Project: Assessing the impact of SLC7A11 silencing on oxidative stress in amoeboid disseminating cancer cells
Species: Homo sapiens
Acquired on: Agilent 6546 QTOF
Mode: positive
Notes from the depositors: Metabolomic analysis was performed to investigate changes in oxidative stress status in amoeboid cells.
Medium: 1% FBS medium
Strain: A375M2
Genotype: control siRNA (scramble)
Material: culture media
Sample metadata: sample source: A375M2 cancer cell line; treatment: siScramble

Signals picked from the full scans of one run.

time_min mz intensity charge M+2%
9.05 180.070 1.9e4 - -
9.05 298.868 1.3e4 - -
9.05 140.949 1.1e4 - -
9.05 434.842 9.4e3 - -
9.05 246.932 7.6e3 - -
9.05 252.863 6.8e3 - -
9.05 109.942 6.5e3 - -
9.06 136.049 3.0e4 1 -
9.06 102.925 2.6e4 - -
9.06 116.940 2.6e4 - -
9.06 428.825 2.0e4 - -
9.06 198.939 1.6e4 - -
9.06 180.928 1.4e4 - -
9.06 117.930 9.8e3 - -
9.06 218.888 9.6e3 - -
9.06 327.198 9.1e3 - -
9.06 374.904 8.2e3 - -
9.06 258.880 7.4e3 - -
9.06 365.154 6.5e3 - -
9.08 176.970 3.5e4 - -
9.08 236.898 3.4e4 - -
9.08 694.859 2.2e4 2 -
9.08 450.154 1.7e4 - -
9.08 695.112 1.6e4 - -
9.08 223.140 1.2e4 - -
9.08 694.609 1.0e4 1 -
9.08 218.938 9.8e3 - -
9.08 164.984 9.6e3 - -
9.08 926.475 7.0e3 - -
9.08 450.807 6.7e3 - -
9.08 244.152 6.2e3 - -
9.10 211.142 3.9e4 - -
9.10 599.385 7.5e3 1 -
9.10 561.516 7.1e3 - -
9.10 933.471 6.6e3 3 -
9.10 128.026 6.4e3 - -
9.10 561.315 6.2e3 - -
9.11 134.095 1.3e4 - -
9.11 730.910 6.9e3 - -
9.13 120.080 3.7e4 1 -
